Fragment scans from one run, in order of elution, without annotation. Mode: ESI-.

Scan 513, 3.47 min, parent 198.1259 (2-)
54.1327:25 59.0128:28 70.5178:23 79.9562:36 81.9629:26 81.9680:23 81.9864:24 82.0819:25 82.1550:22 83.0480:24 85.7930:30 89.9507:22 90.3635:23 95.9515:27 96.2372:28 96.9585:93 107.8929:27 169.1225:238 183.4867:32 185.1178:252 189.1212:27 198.1258:999

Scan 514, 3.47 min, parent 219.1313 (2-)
57.0333:16 59.0125:62 71.0126:23 73.0280:14 75.7493:15 77.9488:17 79.0613:14 79.1214:16 82.5417:14 86.3911:14 86.5358:15 90.7002:19 96.9590:23 101.0231:18 129.0911:20 132.8876:22 133.0656:18 145.0495:19 147.1837:14 155.0071:22 210.1256:66 219.1311:999

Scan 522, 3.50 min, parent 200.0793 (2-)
54.1309:6 77.9494:6 79.9563:35 93.0336:314 94.0370:287 95.9510:7 96.0526:6 96.9592:53 116.0708:17 156.1018:19 159.0773:5 198.0632:5 200.0791:999 210.5341:6

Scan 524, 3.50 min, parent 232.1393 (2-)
58.9397:23 59.0125:57 64.4204:28 69.0333:38 77.9490:26 78.9576:35 82.0900:23 85.9409:23 86.3709:25 96.2346:24 96.9584:109 107.8907:25 115.0386:37 123.0798:30 146.0808:74 167.0698:116 173.0467:24 186.0858:25 188.0713:233 210.1443:25 223.1325:82 232.1380:999

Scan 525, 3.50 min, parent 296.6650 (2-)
59.0129:167 120.0811:211 124.0759:983 125.0795:162 134.0968:769 166.0866:88 234.1234:135 234.6295:154 245.1658:74 247.1816:113 257.1662:116 258.1698:90 259.1821:999 291.1721:893 292.1745:101 296.6658:990 342.1592:288 343.1631:463 344.1694:77 424.2585:99 425.2642:100 468.2475:334

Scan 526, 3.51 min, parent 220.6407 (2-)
59.0126:20 71.0126:5 73.0281:6 79.9559:10 96.9589:17 129.0907:6 130.0948:5 132.8756:5 145.0497:6 154.9840:6 211.6354:11 220.6410:999 252.2057:9 267.1971:10 268.2007:11

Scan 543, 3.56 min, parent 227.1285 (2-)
57.0335:10 59.0128:342 68.9947:262 83.0491:8 93.0334:11 97.9999:27 112.9847:477 167.1072:26 183.1019:7 183.1387:252 209.1182:39 218.1225:7 227.1284:999

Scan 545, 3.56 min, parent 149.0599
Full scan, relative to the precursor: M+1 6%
105.0700:7 149.0602:999

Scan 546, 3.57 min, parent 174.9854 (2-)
68.9947:621 112.9847:999

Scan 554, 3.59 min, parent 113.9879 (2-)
68.9947:984 69.9981:999 113.9880:116

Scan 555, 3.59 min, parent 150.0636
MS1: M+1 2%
108.0445:24 150.0636:999

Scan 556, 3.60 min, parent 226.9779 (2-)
57.0336:21 59.0128:611 68.9947:535 93.0339:16 98.0001:55 112.9847:999 165.1281:14 167.1074:51 183.1387:359 209.1182:55

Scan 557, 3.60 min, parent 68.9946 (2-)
68.9947:999

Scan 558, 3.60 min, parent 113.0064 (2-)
68.9947:999

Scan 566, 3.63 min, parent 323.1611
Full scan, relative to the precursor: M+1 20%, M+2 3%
121.0526:34 124.0394:12 124.0763:26 136.0761:999 137.0601:106 165.1031:21 261.1615:478 262.1458:15 263.1406:15 279.1697:26 305.1496:37 323.1626:101

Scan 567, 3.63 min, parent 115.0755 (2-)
64.4164:14 64.4986:13 66.4444:14 68.9947:999 74.8126:14 74.9623:17 75.0237:17 75.1130:14 77.9437:15 78.3289:14 78.3812:16 78.5505:16 79.1298:14 81.9279:18 81.9985:20 89.8185:14 89.8251:18 90.0352:17 107.8847:22 115.0756:677 116.8556:14 133.2611:21

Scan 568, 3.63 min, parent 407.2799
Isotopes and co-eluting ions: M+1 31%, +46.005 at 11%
407.2816:999

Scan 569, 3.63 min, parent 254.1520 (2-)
59.0125:20 66.0338:33 78.2431:6 82.0287:6 94.0288:146 96.0444:7 96.9591:15 115.0388:6 123.0310:7 124.0396:114 129.0548:9 178.0865:7 207.1387:8 208.0979:8 212.0926:8 223.1524:37 232.1574:81 232.6597:6 245.1199:8 245.1473:197 245.6488:8 254.1522:999

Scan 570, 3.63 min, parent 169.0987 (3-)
59.0126:559 71.0126:266 82.5591:130 82.6165:145 86.3578:185 107.8703:161 115.0392:450 125.0596:193 125.0963:194 126.0680:999 127.0753:156 132.8650:175 134.0651:146 154.9663:155 159.0551:134 169.1002:903 183.0872:158 183.1036:203 207.1400:196 219.6263:136 223.1686:142 300.3747:221

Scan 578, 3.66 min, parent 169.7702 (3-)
59.0126:201 71.0125:193 75.9299:143 79.3268:119 79.3484:107 82.9922:107 83.0188:107 83.1908:116 86.9097:114 107.8777:136 115.0395:108 126.0376:151 127.0756:999 133.3379:170 134.0642:122 138.5624:109 155.5170:110 155.5299:154 169.7697:420 209.1551:162 211.1347:172 300.3250:158

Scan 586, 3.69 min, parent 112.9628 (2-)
68.9947:999

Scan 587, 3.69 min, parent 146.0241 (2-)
107.8839:5 118.0279:6 146.0241:999

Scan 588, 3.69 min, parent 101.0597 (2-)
53.1168:6 56.9949:40 60.9920:27 63.5245:5 69.3841:5 72.3959:7 75.4246:7 75.5085:5 75.5536:7 75.5737:7 82.4620:6 82.5790:8 82.5969:8 86.3686:7 101.0599:999

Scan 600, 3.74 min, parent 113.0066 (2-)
68.9947:999

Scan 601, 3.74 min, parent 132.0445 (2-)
131.0371:17 132.0447:999

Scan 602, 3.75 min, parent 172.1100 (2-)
64.4184:8 75.7613:11 75.8984:9 79.2843:8 82.0878:9 82.8332:9 82.9202:9 88.0394:167 100.0754:25 107.8825:10 110.7684:9 116.0706:12 130.0866:68 133.2285:12 155.3881:14 163.1036:15 172.1104:999 183.5878:9 243.1573:10 257.1769:53 271.1897:11 292.5777:9

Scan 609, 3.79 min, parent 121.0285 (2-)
91.0178:10 92.0260:17 93.0336:22 95.0128:6 108.0206:27 121.0287:999

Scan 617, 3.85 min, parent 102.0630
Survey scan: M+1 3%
51.0521:11 54.0721:11 77.9448:13 77.9648:12 78.0610:15 89.9549:15 102.0632:999

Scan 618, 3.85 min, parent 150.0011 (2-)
122.0060:8 150.0013:999

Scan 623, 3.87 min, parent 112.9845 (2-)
68.9947:999 112.9846:60

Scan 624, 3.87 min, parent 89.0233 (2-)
54.1305:17 58.9391:13 64.0265:13 66.5575:14 69.3866:13 69.3904:13 69.5047:14 72.3848:16 75.5136:16 75.5754:17 75.6062:17 75.6565:19 78.9632:17 79.0243:14 82.5917:16 82.5980:16 82.6914:15 82.7132:13 86.3701:18 86.4273:15 89.0234:999 95.5412:13

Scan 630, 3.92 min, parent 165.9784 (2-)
57.9746:105 79.9563:96 102.0339:22 122.0682:5 134.0062:191 148.0469:12 165.9786:999

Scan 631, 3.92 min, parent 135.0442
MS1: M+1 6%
58.9347:220 77.9416:272 79.0001:232 91.0539:955 100.0610:202 107.8785:249 133.1225:277 135.0440:999

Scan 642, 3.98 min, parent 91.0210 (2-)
59.9662:113 74.9898:999 75.9612:54 91.0211:197 93.0004:713

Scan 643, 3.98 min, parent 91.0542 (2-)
59.9662:101 74.9898:999 75.9612:49 93.0004:743

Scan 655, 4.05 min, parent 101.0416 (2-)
101.0599:999

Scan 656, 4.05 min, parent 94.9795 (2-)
75.6254:10 76.9690:999 94.9796:420

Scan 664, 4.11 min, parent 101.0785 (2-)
58.9386:732 107.8866:999

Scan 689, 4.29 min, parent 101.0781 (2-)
75.7980:999 77.9473:756 79.0755:977 82.8072:762 96.2307:777

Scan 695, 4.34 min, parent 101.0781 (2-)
86.3660:999

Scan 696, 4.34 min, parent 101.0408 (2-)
101.0599:999

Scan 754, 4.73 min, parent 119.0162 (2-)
56.9011:653 58.9371:774 63.8047:677 64.0023:727 69.0232:612 70.6957:752 74.7661:763 77.8468:625 77.8850:699 77.9451:975 78.1504:912 81.7408:958 85.5888:829 85.6437:803 89.3903:707 89.6463:999 94.1358:719 94.7630:648 115.4287:664 121.7893:775 133.5355:971

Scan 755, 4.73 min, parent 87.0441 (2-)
51.9155:11 54.1293:13 56.4559:12 64.0154:15 77.9462:21 78.3520:13 81.6786:16 81.6968:16 81.7021:20 81.9929:15 87.0442:999 89.6876:14 96.2312:15

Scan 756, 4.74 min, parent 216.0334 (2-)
79.9563:212 80.9642:279 136.0392:9 155.2316:13 200.0025:20 201.0100:578 216.0336:999 219.9952:6

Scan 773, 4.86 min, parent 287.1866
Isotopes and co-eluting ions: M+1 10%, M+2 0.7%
97.0647:9 115.0751:5 123.0803:11 151.1119:12 287.1868:999

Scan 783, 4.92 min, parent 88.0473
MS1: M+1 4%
58.9392:6 66.0130:6 78.9186:9 78.9638:8 78.9704:9 88.0475:999

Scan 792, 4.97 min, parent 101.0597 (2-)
56.9947:33 60.9917:19 78.4911:5 96.2248:6 101.0599:999 107.8817:6

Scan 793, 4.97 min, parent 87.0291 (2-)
87.0442:999

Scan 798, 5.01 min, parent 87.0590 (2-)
87.0442:999

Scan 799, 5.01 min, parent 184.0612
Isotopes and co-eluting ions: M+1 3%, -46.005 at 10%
69.0334:28 70.0288:46 77.9484:10 83.0124:11 83.0489:30 84.0445:55 96.0444:111 98.0601:46 107.8843:10 112.0393:13 125.0469:10 133.1375:9 140.0710:751 142.0500:9 166.0498:45 184.0612:999

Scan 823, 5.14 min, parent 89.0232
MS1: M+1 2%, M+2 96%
71.0127:15 77.8861:18 89.0234:999

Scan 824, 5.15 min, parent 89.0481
54.1277:34 61.4554:29 69.4916:30 69.5621:30 69.6331:24 70.6966:38 72.3089:46 72.4619:39 75.5020:35 75.7229:42 79.1303:49 81.2117:30 86.3643:46 86.5763:33 86.6318:35 89.0483:999

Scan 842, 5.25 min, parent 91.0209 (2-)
59.0126:13 59.9663:99 74.9897:999 75.9610:51 91.0211:168 93.0004:676

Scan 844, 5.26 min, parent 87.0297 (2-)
87.0442:999

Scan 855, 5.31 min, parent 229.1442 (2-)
57.0334:6 97.0649:6 123.0809:5 167.1434:13 183.1388:11 211.1340:16 227.1283:6 229.1447:999

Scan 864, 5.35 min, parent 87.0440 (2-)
87.0442:999

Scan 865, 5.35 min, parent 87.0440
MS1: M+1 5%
58.9356:7 64.9955:5 77.9430:6 80.0259:6 82.0765:8 87.0442:999

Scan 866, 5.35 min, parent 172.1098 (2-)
64.4180:7 81.6939:7 86.3652:7 88.0389:8 94.5469:6 107.8831:7 116.0488:7 130.7176:6 133.2852:8 135.0431:6 141.0909:10 144.0447:9 146.0594:8 159.0695:7 163.1038:13 172.1102:999 201.1126:9 243.1593:7 257.1761:62 271.1908:11 272.2849:7 298.9392:6

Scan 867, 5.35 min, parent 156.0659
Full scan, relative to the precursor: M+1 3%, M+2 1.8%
133.0451:9 156.0660:999

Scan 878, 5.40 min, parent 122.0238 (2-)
69.4821:39 72.5137:43 72.5182:38 75.7005:64 77.9485:46 78.0336:167 79.0616:45 82.6470:41 82.7390:41 86.3688:53 86.6014:43 86.6380:48 86.6450:43 95.1835:40 95.2909:49 95.2975:44 96.2308:45 96.2371:40 105.2742:40 122.0239:999 133.2505:51 133.2620:39

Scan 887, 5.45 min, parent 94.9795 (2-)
76.9690:999 94.9796:429

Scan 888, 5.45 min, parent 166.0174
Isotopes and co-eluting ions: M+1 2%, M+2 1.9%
79.9563:450 80.9643:27 108.0440:6 120.0525:5 122.0596:14 122.0681:10 133.0572:5 138.0545:10 155.1969:7 166.0175:999

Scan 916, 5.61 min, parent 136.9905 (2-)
59.0126:35 64.9692:98 73.0285:65 79.9564:965 136.9907:999 155.4698:10

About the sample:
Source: Homo sapiens
Instrument: Thermo Q Exactive HF hybrid Orbitrap
Clinical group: not peanut allergic (tolerant)
Material: feces
Sample: allergic infant: Tolerant 8 yrs; chromatography: HILIC; SeQuant ZIC-pHILIC (150 x 2.1 mm,5um)
Study: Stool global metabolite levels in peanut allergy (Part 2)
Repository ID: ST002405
